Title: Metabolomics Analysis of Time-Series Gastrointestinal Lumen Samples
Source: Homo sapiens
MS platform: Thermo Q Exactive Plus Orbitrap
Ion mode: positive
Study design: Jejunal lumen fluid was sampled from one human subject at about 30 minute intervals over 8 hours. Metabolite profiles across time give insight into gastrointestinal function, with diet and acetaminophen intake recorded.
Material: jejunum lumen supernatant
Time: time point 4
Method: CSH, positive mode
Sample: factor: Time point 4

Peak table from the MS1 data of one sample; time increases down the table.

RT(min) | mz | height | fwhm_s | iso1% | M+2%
5.90 | 125.108 | 4.0e5 | 99 | 7 | -
5.90 | 498.903 | 1.4e5 | 5 | - | -
5.90 | 211.194 | 1.4e5 | 9 | - | -
5.90 | 534.874 | 1.4e5 | 17 | - | -
5.90 | 414.870 | 1.3e5 | 5 | - | -
5.90 | 198.197 | 1.3e5 | 12 | - | -
5.90 | 964.785 | 1.2e5 | 4 | - | -
5.90 | 302.142 | 1.1e5 | 2 | - | -
5.91 | 398.899 | 1.3e5 | 5 | - | -
5.91 | 214.031 | 5.2e5 | 4 | - | -
5.91 | 158.965 | 2.7e5 | 22 | - | -
5.91 | 258.099 | 2.2e5 | 22 | - | -
5.91 | 969.740 | 1.4e5 | 4 | 61 | -
5.91 | 252.047 | 1.2e5 | 7 | - | -
5.92 | 216.924 | 4.6e5 | 21 | - | -
5.92 | 942.712 | 1.5e5 | 7 | - | -
5.92 | 178.123 | 1.1e5 | 10 | - | -
5.93 | 774.604 | 6.9e5 | 7 | 51 | -
5.93 | 538.400 | 4.2e5 | 5 | - | -
5.94 | 472.904 | 2.6e5 | 21 | - | -
5.94 | 560.473 | 5.5e5 | 4 | 36 | 7
5.94 | 187.058 | 2.1e5 | 23 | - | -
5.94 | 488.874 | 1.9e5 | 11 | - | -
5.94 | 466.887 | 1.5e5 | 12 | - | -
5.94 | 214.958 | 1.3e5 | 2 | - | -
5.94 | 144.175 | 1.3e5 | 10 | - | -
5.94 | 213.228 | 1.2e5 | 2 | - | -
5.94 | 214.116 | 1.0e5 | 10 | - | -
5.95 | 532.441 | 5.8e5 | 5 | 44 | -
5.95 | 288.923 | 5.3e5 | 22 | - | -
5.95 | 582.596 | 2.5e5 | 4 | 35 | -
5.95 | 624.642 | 2.4e5 | 4 | 40 | -
5.95 | 515.415 | 2.3e5 | 4 | 37 | -
5.95 | 720.593 | 2.2e5 | 6 | 43 | -
5.95 | 638.658 | 2.1e5 | 4 | 38 | -
5.95 | 553.371 | 1.9e5 | 4 | - | -
5.95 | 602.520 | 1.7e5 | 4 | 40 | -
5.95 | 616.535 | 1.1e5 | 5 | 44 | -
5.96 | 537.537 | 7.2e5 | 4 | 36 | -
5.96 | 540.537 | 4.6e5 | 5 | 34 | -
5.96 | 812.620 | 4.2e5 | 5 | 55 | 21
5.96 | 562.519 | 4.1e5 | 5 | 40 | -
5.96 | 721.563 | 3.4e5 | 5 | 43 | -
5.96 | 320.257 | 3.4e5 | 22 | - | -
5.96 | 559.520 | 3.0e5 | 4 | 41 | -
5.96 | 803.547 | 2.7e5 | 19 | - | -
5.96 | 356.911 | 2.6e5 | 19 | - | -
5.96 | 318.242 | 2.3e5 | 20 | - | -
5.96 | 343.333 | 2.0e5 | 24 | - | -
5.96 | 172.207 | 1.6e5 | 26 | - | -
5.96 | 278.894 | 1.6e5 | 21 | - | -
5.96 | 668.621 | 1.5e5 | 5 | 58 | -
5.96 | 237.077 | 1.3e5 | 6 | - | -
5.97 | 422.884 | 1.1e5 | 2 | - | -
5.97 | 135.102 | 5.8e5 | 11 | 6 | -
5.97 | 214.144 | 4.7e5 | 5 | - | -
5.97 | 608.879 | 1.9e5 | 19 | - | -
5.97 | 258.151 | 1.4e5 | 3 | - | -
5.97 | 214.064 | 1.1e5 | 4 | - | -
5.98 | 180.160 | 1.6e5 | 5 | - | -
5.98 | 346.882 | 1.4e5 | 13 | - | -
5.98 | 197.168 | 1.2e5 | 11 | - | -
5.98 | 422.328 | 1.2e5 | 4 | - | -
5.99 | 429.242 | 6.9e5 | 22 | - | -
5.99 | 362.928 | 5.0e5 | 21 | - | -
5.99 | 352.899 | 2.7e5 | 20 | - | -
5.99 | 217.106 | 1.8e5 | 12 | - | -
5.99 | 336.252 | 1.7e5 | 22 | - | -
5.99 | 804.550 | 1.6e5 | 6 | - | -
5.99 | 196.162 | 1.4e5 | 2 | - | -
5.99 | 158.191 | 1.3e5 | 6 | - | -
6.00 | 153.139 | 1.9e5 | 29 | - | -
6.00 | 239.226 | 1.7e5 | 14 | - | -
6.00 | 424.898 | 1.6e5 | 18 | - | -
6.00 | 196.160 | 1.5e5 | 2 | - | -
6.00 | 530.863 | 1.4e5 | 6 | - | -
6.00 | 494.413 | 1.4e5 | 8 | - | -
6.00 | 478.845 | 1.1e5 | 3 | - | -
6.00 | 196.121 | 1.1e5 | 13 | - | -
6.01 | 294.940 | 2.6e5 | 21 | - | -
6.01 | 138.128 | 1.5e5 | 6 | - | -
6.01 | 1075.717 | 7.8e5 | 2 | 60 | -
6.01 | 214.113 | 2.1e5 | 5 | - | -
6.02 | 214.149 | 7.1e5 | 6 | - | -
6.02 | 746.608 | 3.3e5 | 6 | 56 | -
6.03 | 821.414 | 4.3e5 | 2 | - | -
6.03 | 889.402 | 2.7e5 | 2 | - | -
6.03 | 726.466 | 1.2e5 | 3 | - | -
6.04 | 1238.974 | 5.7e5 | 6 | - | -
6.04 | 1364.866 | 3.4e5 | 3 | - | -
6.04 | 739.555 | 2.7e5 | 5 | - | -
6.04 | 1416.020 | 2.7e5 | 4 | - | -
6.04 | 177.381 | 2.4e5 | 6 | - | -
6.04 | 233.037 | 5.4e5 | 3 | - | -
6.04 | 1369.943 | 3.6e5 | 4 | - | -
6.04 | 793.611 | 2.2e5 | 4 | - | -
6.06 | 251.048 | 7.2e5 | 4 | - | -
6.06 | 663.773 | 5.9e5 | 4 | - | -
6.06 | 648.431 | 2.9e5 | 4 | - | -
6.06 | 166.367 | 1.8e5 | 4 | - | -
6.06 | 723.510 | 7.9e5 | 3 | 50 | -
6.06 | 187.888 | 7.8e5 | 5 | - | -
6.06 | 191.391 | 7.7e5 | 5 | - | -
6.06 | 177.125 | 7.4e5 | 6 | - | -
6.06 | 170.368 | 7.0e5 | 4 | - | -
6.06 | 792.610 | 6.5e5 | 4 | - | -
6.06 | 1398.993 | 6.1e5 | 5 | 103 | -
6.06 | 152.063 | 6.0e5 | 5 | - | -
6.06 | 723.535 | 5.9e5 | 3 | - | -
6.06 | 191.397 | 5.6e5 | 5 | - | -
6.06 | 170.373 | 5.3e5 | 4 | - | -
6.06 | 765.498 | 4.9e5 | 3 | - | -
6.06 | 177.130 | 4.8e5 | 6 | - | -
6.06 | 187.893 | 4.7e5 | 5 | - | -
6.06 | 680.155 | 4.7e5 | 3 | - | -
6.06 | 149.435 | 4.2e5 | 3 | - | -
6.06 | 663.756 | 3.9e5 | 3 | - | -
6.06 | 177.376 | 3.7e5 | 6 | - | -
6.06 | 153.070 | 3.2e5 | 4 | - | -
6.06 | 166.363 | 2.3e5 | 4 | - | -
6.06 | 335.978 | 2.1e5 | 2 | - | -
6.06 | 335.727 | 2.1e5 | 2 | - | -
6.06 | 149.763 | 1.8e5 | 6 | - | -
6.06 | 152.438 | 1.8e5 | 5 | - | -
6.06 | 149.874 | 1.4e5 | 5 | - | -
6.07 | 1363.860 | 4.0e5 | 4 | - | -
6.07 | 860.634 | 1.9e5 | 2 | - | -
6.07 | 152.326 | 1.9e5 | 4 | - | -
6.09 | 1365.865 | 1.9e5 | 3 | - | -
6.09 | 214.034 | 7.3e5 | 18 | - | -
6.11 | 180.103 | 2.0e5 | 2 | - | -
6.12 | 1075.718 | 7.2e5 | 2 | 71 | 22
6.12 | 1364.863 | 2.6e5 | 2 | - | -
6.12 | 760.588 | 1.6e5 | 5 | - | -
6.14 | 297.263 | 1.2e5 | 9 | - | -
6.14 | 158.035 | 1.0e5 | 4 | - | -
6.15 | 520.474 | 3.1e5 | 4 | - | -
6.15 | 608.879 | 1.8e5 | 14 | - | -
6.16 | 213.229 | 1.6e5 | 5 | - | -
6.17 | 142.004 | 3.4e5 | 7 | - | -
6.17 | 548.506 | 1.5e5 | 3 | 25 | -
6.17 | 541.404 | 1.4e5 | 3 | - | -
6.18 | 759.641 | 5.3e5 | 5 | 40 | -
6.18 | 785.656 | 2.0e5 | 5 | - | -
6.18 | 198.196 | 1.2e5 | 2 | - | -
6.18 | 198.178 | 3.0e5 | 4 | - | -
6.18 | 173.079 | 1.4e5 | 11 | - | -
6.18 | 346.882 | 1.3e5 | 6 | - | -
6.18 | 383.365 | 1.2e5 | 2 | - | -
6.19 | 239.226 | 1.5e5 | 12 | - | -
6.19 | 598.850 | 1.3e5 | 10 | - | -
6.20 | 762.604 | 7.1e5 | 5 | 41 | 9
6.20 | 634.542 | 1.1e5 | 6 | - | -
6.21 | 488.874 | 1.9e5 | 13 | - | -
6.21 | 466.887 | 1.7e5 | 13 | - | -
6.21 | 196.160 | 1.6e5 | 16 | - | -
6.21 | 398.899 | 1.2e5 | 11 | - | -
6.22 | 213.228 | 1.8e5 | 6 | - | -
6.22 | 196.162 | 1.4e5 | 2 | - | -
6.22 | 142.160 | 1.1e5 | 10 | - | -
6.22 | 354.896 | 1.0e5 | 4 | - | -
6.23 | 139.123 | 6.7e5 | 33 | - | -
6.23 | 472.904 | 3.1e5 | 16 | - | -
6.23 | 130.162 | 1.5e5 | 8 | - | -
6.23 | 530.862 | 1.2e5 | 11 | - | -
6.24 | 422.884 | 1.2e5 | 5 | - | -
6.25 | 214.110 | 3.6e5 | 14 | - | -
6.25 | 816.659 | 1.2e5 | 5 | 36 | -
6.26 | 196.121 | 1.1e5 | 8 | - | -
6.27 | 214.031 | 6.0e5 | 7 | - | -
6.27 | 810.602 | 2.8e5 | 5 | 55 | -
6.27 | 811.671 | 2.1e5 | 6 | 68 | -
6.27 | 424.898 | 1.7e5 | 9 | - | -
6.27 | 878.589 | 1.3e5 | 2 | 36 | -
6.27 | 785.656 | 2.2e5 | 6 | 64 | -
6.27 | 838.641 | 2.2e5 | 7 | - | -
6.27 | 196.181 | 1.7e5 | 16 | - | -
6.27 | 569.572 | 1.6e5 | 7 | - | -
6.27 | 218.085 | 1.3e5 | 24 | - | -
6.27 | 563.467 | 1.1e5 | 3 | - | -
6.28 | 534.874 | 1.4e5 | 15 | - | -
6.28 | 210.059 | 1.3e5 | 3 | - | -
6.28 | 215.106 | 1.1e5 | 11 | - | -
6.29 | 158.020 | 1.1e5 | 5 | - | -
6.30 | 135.102 | 6.6e5 | 12 | - | -
6.31 | 214.151 | 5.3e5 | 11 | - | -
6.31 | 568.568 | 4.5e5 | 5 | - | -
6.31 | 803.547 | 3.4e5 | 12 | 56 | -
6.31 | 218.921 | 1.7e5 | 16 | - | -
6.31 | 214.113 | 1.6e5 | 7 | - | -
6.31 | 252.047 | 1.3e5 | 12 | - | -
6.31 | 237.077 | 1.1e5 | 3 | - | -
6.31 | 540.891 | 2.4e5 | 14 | - | -
6.31 | 498.903 | 1.1e5 | 4 | - | -
6.32 | 752.567 | 1.4e5 | 4 | - | -
6.32 | 196.162 | 1.3e5 | 3 | - | -
6.32 | 414.870 | 1.2e5 | 3 | - | -
6.32 | 122.097 | 1.1e5 | 3 | - | -
6.33 | 178.123 | 1.4e5 | 11 | - | -
6.33 | 140.069 | 1.3e5 | 2 | - | -
